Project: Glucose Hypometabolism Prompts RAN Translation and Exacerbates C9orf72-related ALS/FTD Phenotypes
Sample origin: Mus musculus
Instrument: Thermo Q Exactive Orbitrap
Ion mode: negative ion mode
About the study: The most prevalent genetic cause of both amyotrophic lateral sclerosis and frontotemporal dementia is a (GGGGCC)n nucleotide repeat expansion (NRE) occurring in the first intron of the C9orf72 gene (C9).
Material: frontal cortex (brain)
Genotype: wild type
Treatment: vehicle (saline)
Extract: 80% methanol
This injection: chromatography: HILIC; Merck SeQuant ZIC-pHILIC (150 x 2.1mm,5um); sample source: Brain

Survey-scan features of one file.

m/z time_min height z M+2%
535.084 14.37 4.2e4 - -
457.050 14.37 3.4e4 - -
244.952 14.39 1.5e5 - -
210.972 14.39 1.4e5 - -
322.930 14.39 9.0e4 - -
351.057 14.39 5.9e4 - -
287.953 14.39 4.8e4 - -
132.995 14.39 2.9e4 - -
289.949 14.39 2.7e4 - -
226.942 14.39 2.7e4 - -
444.904 14.39 2.7e4 - -
273.883 14.39 2.3e4 - -
365.930 14.39 2.2e4 - -
288.950 14.41 1.9e5 - -
119.039 14.41 3.6e4 - -
119.030 14.41 2.9e4 - -
626.052 14.41 2.2e4 - -
604.070 14.43 2.3e5 1 -
387.035 14.43 9.3e4 - -
463.999 14.43 5.3e4 - -
125.900 14.43 3.9e4 - -
209.976 14.43 3.2e4 - -
270.939 14.43 2.7e4 - -
386.986 14.43 2.4e4 - -
140.072 14.43 1.9e4 - -
186.965 14.43 1.9e4 - -
264.942 14.45 2.0e5 - -
96.956 14.45 3.7e4 - -
167.504 14.45 3.5e4 - -
176.926 14.45 2.5e4 - -
204.999 14.45 2.2e4 - -
312.881 14.45 2.0e4 - -
275.017 14.48 8.7e4 - -
97.959 14.48 4.9e4 - -
272.914 14.48 4.7e4 - -
254.904 14.48 2.9e4 - -
286.971 14.48 2.7e4 - -
138.987 14.48 2.3e4 - -
452.876 14.48 2.2e4 - -
118.942 14.48 2.0e4 - -
98.956 14.50 2.9e5 - -
194.937 14.50 1.8e5 - -
253.914 14.50 1.1e5 - -
254.911 14.50 1.0e5 - -
216.909 14.50 9.4e4 - -
158.009 14.50 7.8e4 - -
196.923 14.50 6.6e4 - -
288.987 14.50 6.5e4 - -
175.937 14.50 5.1e4 - -
178.963 14.50 4.5e4 - -
408.869 14.50 4.3e4 - -
216.919 14.50 4.1e4 - -
200.945 14.50 4.1e4 - -
218.944 14.50 3.7e4 - -
357.998 14.50 3.4e4 - -
119.001 14.50 2.7e4 - -
196.932 14.50 2.0e4 - -
271.925 14.52 2.5e5 1 8
272.922 14.52 2.5e5 - -
330.892 14.52 2.3e5 1 14
137.003 14.52 1.5e5 - -
426.879 14.52 1.3e5 1 18
187.025 14.52 8.4e4 - -
176.933 14.52 4.5e4 - -
155.071 14.52 2.9e4 - -
98.964 14.54 5.2e4 - -
119.039 14.54 3.6e4 - -
96.963 14.54 2.7e4 - -
238.901 14.54 2.6e4 - -
92.975 14.54 2.3e4 - -
272.883 14.56 8.3e4 - -
344.029 14.56 8.2e4 - -
404.043 14.56 4.9e4 - -
148.040 14.56 2.0e4 - -
194.906 14.59 1.6e5 - -
139.007 14.59 5.7e4 - -
298.024 14.59 2.8e4 - -
119.031 14.59 2.2e4 - -
128.031 14.59 1.9e4 - -
122.025 14.61 1.6e5 - -
228.051 14.61 5.2e4 - -
274.057 14.61 2.3e4 - -
231.949 14.61 2.1e4 - -
350.860 14.61 1.9e4 - -
246.062 14.63 2.3e5 1 -
176.936 14.63 2.0e4 - -
293.045 14.65 1.7e5 1 -
229.954 14.65 4.8e4 - -
189.040 14.65 4.2e4 - -
204.938 14.65 2.4e4 - -
335.902 14.65 2.0e4 - -
336.898 14.68 7.9e4 - -
128.030 14.68 2.6e4 - -
330.901 14.70 1.6e5 - -
312.891 14.70 1.2e5 - -
253.924 14.70 4.3e4 - -
310.902 14.70 3.2e4 - -
175.946 14.70 2.1e4 - -
234.914 14.72 1.7e5 - -
328.044 14.72 7.2e4 - -
202.943 14.72 4.8e4 - -
484.879 14.72 4.0e4 - -
407.902 14.72 3.3e4 - -
408.879 14.72 3.0e4 - -
119.030 14.72 2.8e4 - -
270.934 14.72 2.6e4 - -
203.056 14.72 2.5e4 - -
474.842 14.72 2.4e4 - -
235.913 14.72 2.3e4 - -
313.891 14.72 2.0e4 - -
94.981 14.74 3.0e5 - -
390.913 14.74 7.3e4 - -
139.970 14.74 6.5e4 - -
348.912 14.74 6.2e4 - -
525.019 14.74 5.6e4 - -
125.900 14.74 4.0e4 - -
363.035 14.74 3.3e4 - -
390.869 14.74 2.6e4 - -
254.921 14.74 2.5e4 - -
426.890 14.74 2.3e4 - -
79.957 14.74 2.2e4 - -
331.901 14.77 2.2e4 - -
292.891 14.77 2.1e4 - -
396.865 14.77 2.0e4 - -
312.936 14.77 1.9e4 - -
404.131 14.79 8.5e4 1 -
308.072 14.79 3.8e4 - -
200.986 14.79 3.7e4 - -
414.876 14.79 2.3e4 - -
358.054 14.81 1.7e5 1 -
208.934 14.81 8.9e4 - -
210.932 14.81 3.3e4 - -
116.929 14.81 2.7e4 - -
232.925 14.83 6.2e4 - -
235.953 14.83 4.0e4 - -
219.051 14.83 2.4e4 - -
132.868 14.83 2.0e4 - -
234.976 14.83 2.0e4 - -
115.040 14.85 2.0e5 - -
319.063 14.85 1.4e5 - -
258.921 14.85 3.8e4 - -
241.086 14.85 3.3e4 - -
227.101 14.87 7.9e4 - -
119.030 14.87 3.4e4 - -
89.046 14.87 1.9e4 - -
165.067 14.90 4.2e4 - -
265.057 14.90 2.4e4 - -
135.050 14.90 1.8e4 - -
191.027 14.92 2.4e5 - -
190.951 14.92 1.4e5 - -
254.982 14.92 2.9e4 - -
185.118 14.92 2.0e4 - -
112.999 14.94 2.3e5 - -
130.051 14.94 1.5e5 - -
201.025 14.94 1.0e5 - -
125.900 14.94 4.5e4 - -
179.045 14.94 2.9e4 - -
169.050 14.94 2.1e4 - -
128.041 14.94 2.1e4 - -
85.029 14.96 2.8e5 - -
217.003 14.96 1.6e5 - -
135.031 14.96 4.0e4 - -
271.105 14.96 2.2e4 - -
131.035 14.98 1.7e5 1 -
310.978 14.98 4.5e4 - -
119.030 14.98 3.1e4 - -
332.960 14.98 2.3e4 - -
185.057 14.98 2.2e4 - -
262.057 14.98 2.1e4 - -
405.028 14.98 2.1e4 - -
293.997 15.00 2.1e5 - -
273.010 15.00 5.2e4 - -
217.016 15.00 3.8e4 - -
172.949 15.00 2.5e4 - -
115.051 15.00 2.4e4 - -
374.976 15.00 1.9e4 - -
163.051 15.00 1.9e4 - -
191.008 15.03 1.4e5 1 -
213.002 15.03 7.8e4 - -
191.002 15.03 3.6e4 - -
190.659 15.03 2.7e4 - -
191.384 15.03 2.4e4 - -
138.031 15.03 2.2e4 - -
273.023 15.05 3.9e4 - -
150.056 15.05 3.0e4 - -
232.988 15.05 2.5e4 - -
310.966 15.05 2.1e4 - -
152.046 15.05 2.1e4 - -
165.056 15.05 2.0e4 - -
116.035 15.07 2.8e5 - -
122.033 15.07 2.4e4 - -
143.046 15.07 2.3e4 - -
452.943 15.07 1.9e4 - -
129.030 15.09 2.9e4 - -
371.974 15.11 2.9e5 - -
450.948 15.11 1.8e5 - -
191.031 15.11 1.2e5 - -
135.031 15.11 3.8e4 - -
187.025 15.11 2.7e4 - -
135.020 15.11 2.1e4 - -
191.011 15.13 2.8e5 - -
190.949 15.13 1.5e5 - -
174.992 15.13 4.7e4 - -
250.145 15.13 3.2e4 - -
139.051 15.13 3.0e4 - -
296.990 15.13 2.7e4 - -
138.031 15.13 2.3e4 - -
432.937 15.13 2.2e4 - -
175.025 15.16 3.0e5 - -
73.029 15.16 1.1e5 - -
109.029 15.16 3.2e4 - -
157.014 15.16 3.2e4 - -
150.020 15.16 2.7e4 - -
89.002 15.16 2.4e4 - -
132.982 15.16 2.2e4 - -
449.951 15.18 5.3e4 - -
444.069 15.18 2.3e4 - -
130.051 15.20 1.5e5 - -
451.948 15.20 3.5e4 - -
528.925 15.20 2.3e4 - -
422.087 15.22 2.6e5 1 -
119.039 15.22 4.5e4 - -
176.028 15.22 2.6e4 - -
190.993 15.22 2.0e4 - -
135.031 15.24 4.3e4 - -
223.025 15.24 3.3e4 - -
340.923 15.24 3.2e4 - -
374.976 15.24 2.2e4 - -
122.025 15.26 1.8e5 - -
484.048 15.26 8.4e4 1 -
155.035 15.26 3.0e4 - -
88.040 15.28 1.7e5 1 -
269.518 15.28 7.2e4 - -
139.015 15.28 4.8e4 - -
191.046 15.28 2.0e4 - -
96.009 15.31 5.4e4 - -
209.009 15.31 4.0e4 - -
129.039 15.33 2.3e5 - -
308.507 15.33 1.0e5 2 -
318.511 15.33 5.8e4 2 -
260.513 15.33 5.6e4 - -
135.031 15.33 4.5e4 - -
171.077 15.33 3.0e4 - -
191.090 15.35 9.5e4 - -
638.030 15.35 4.0e4 - -
362.084 15.37 2.3e4 - -
138.030 15.37 2.2e4 - -
129.039 15.41 2.3e5 - -
255.107 15.41 1.6e5 1 -
337.110 15.41 3.1e4 - -
293.063 15.41 3.1e4 - -
174.101 15.41 2.9e4 - -
125.900 15.41 2.7e4 - -
153.056 15.41 1.8e4 - -
131.035 15.43 1.6e5 1 -
131.082 15.43 1.2e5 - -
271.081 15.43 4.5e4 - -
135.031 15.43 3.5e4 - -
119.001 15.43 2.0e4 - -
159.985 15.45 1.1e5 - -
190.951 15.45 8.5e4 - -
119.030 15.45 3.1e4 - -
168.030 15.45 2.7e4 - -
320.978 15.48 2.6e5 1 -
191.012 15.48 1.5e5 - -
128.030 15.48 2.3e4 - -
138.987 15.48 1.9e4 - -
128.040 15.50 4.5e4 - -
342.960 15.50 3.2e4 - -
386.033 15.52 3.4e4 - -
112.023 15.52 1.9e4 - -
125.900 15.54 3.3e4 - -
338.988 15.58 4.8e4 - -
158.127 15.58 1.9e4 - -
252.924 15.61 1.4e5 - -
88.988 15.61 7.8e4 - -
234.913 15.61 6.1e4 - -
154.966 15.63 2.0e5 - -
161.009 15.63 7.7e4 - -
330.901 15.63 5.8e4 - -
190.951 15.63 5.4e4 - -
388.892 15.63 3.4e4 - -
166.054 15.65 4.8e4 - -
312.891 15.65 4.1e4 - -
173.045 15.65 2.7e4 - -
308.072 15.65 2.2e4 - -
135.031 15.67 4.1e4 - -
348.912 15.67 2.5e4 - -
432.126 15.69 2.5e5 1 -
181.062 15.69 2.1e4 - -
466.869 15.69 1.9e4 - -
521.983 15.71 4.5e4 - -
307.080 15.74 4.9e4 - -
128.040 15.74 2.7e4 - -
254.961 15.74 2.1e4 - -
407.902 15.76 4.3e4 - -
240.871 15.76 3.0e4 - -
238.870 15.76 2.5e4 - -
414.887 15.76 2.2e4 - -
237.871 15.76 2.1e4 - -
408.890 15.76 2.0e4 - -
494.866 15.76 1.9e4 - -
202.943 15.78 3.8e4 - -
562.857 15.78 2.0e4 - -
492.865 15.78 1.9e4 - -
404.131 15.80 1.4e5 1 -
191.088 15.80 3.6e4 - -
262.953 15.80 3.5e4 - -
223.025 15.80 3.2e4 - -
229.954 15.80 2.9e4 - -
116.983 15.82 6.4e4 - -
139.007 15.82 3.4e4 - -
125.900 15.82 3.4e4 - -
408.901 15.82 2.6e4 - -
128.030 15.82 2.5e4 - -
253.924 15.82 1.9e4 - -
135.031 15.85 3.7e4 - -
120.012 15.85 1.9e4 - -
289.010 15.89 2.6e4 - -
302.000 15.89 2.1e4 - -
484.879 15.91 6.1e4 1 -
390.115 15.91 5.9e4 - -
209.030 15.91 2.4e4 - -
406.902 15.94 2.1e5 - -
579.027 15.94 8.2e4 - -
204.034 15.94 2.3e4 - -
376.100 15.94 1.8e4 - -
128.031 15.96 2.3e4 - -
204.938 15.96 2.0e4 - -
119.000 15.96 2.0e4 - -
294.029 15.98 3.6e4 - -
189.004 15.98 2.9e4 - -
125.900 16.00 3.6e4 - -
197.009 16.00 2.8e4 - -
118.041 16.00 1.8e4 - -
237.007 16.05 3.0e5 1 4
85.029 16.05 2.0e5 - -
119.030 16.09 3.0e4 - -
125.900 16.09 2.9e4 - -
248.023 16.11 6.1e4 - -
282.958 16.14 4.1e4 - -
140.072 16.18 2.0e4 - -
364.960 16.20 2.9e4 - -
141.011 16.20 2.6e4 - -
204.970 16.25 3.0e4 - -
370.868 16.25 2.2e4 - -
292.891 16.27 4.1e4 - -
119.001 16.27 2.2e4 - -
168.066 16.32 2.1e4 - -
208.934 16.34 2.1e5 - -
171.020 16.34 2.7e4 - -
161.036 16.34 2.7e4 - -
209.934 16.34 2.6e4 - -
179.035 16.36 3.7e4 - -
163.004 16.36 2.0e4 - -
210.931 16.38 8.7e4 - -
119.039 16.38 4.2e4 - -
128.039 16.38 3.7e4 - -
119.041 16.38 2.6e4 - -
128.042 16.38 2.3e4 - -
158.993 16.41 5.2e4 - -
125.900 16.41 2.6e4 - -
233.978 16.45 4.6e4 - -
159.066 16.50 5.0e4 - -
314.930 16.50 2.4e4 - -
174.955 16.52 1.1e5 - -
305.023 16.52 7.2e4 - -
114.936 16.52 6.1e4 - -
286.912 16.52 6.1e4 - -
138.031 16.52 2.4e4 - -
174.962 16.54 2.7e4 - -
223.025 16.54 2.6e4 - -
154.947 16.57 1.2e5 - -
233.924 16.57 4.0e4 - -
246.981 16.59 6.0e4 - -
288.909 16.63 2.6e4 - -
125.900 16.63 2.6e4 - -
232.924 16.66 2.5e5 - -
173.957 16.66 1.7e5 - -
313.931 16.66 1.4e5 - -
292.946 16.66 9.0e4 - -
310.902 16.66 7.3e4 - -
239.140 16.66 3.1e4 - -
234.921 16.66 2.6e4 - -
310.956 16.66 1.9e4 - -
98.967 16.68 7.0e4 - -
119.039 16.68 3.6e4 - -
119.030 16.70 3.3e4 - -
119.069 16.70 2.2e4 - -
128.031 16.70 1.9e4 - -
130.051 16.77 1.5e5 - -
119.001 16.77 1.9e4 - -
154.087 16.79 4.2e4 - -
116.035 16.82 3.0e5 - -
115.040 16.82 2.1e5 - -
136.040 16.82 6.4e4 - -
237.004 16.84 2.9e4 - -
143.991 16.84 2.0e4 - -
116.972 16.86 4.4e4 - -
452.939 16.86 3.0e4 - -
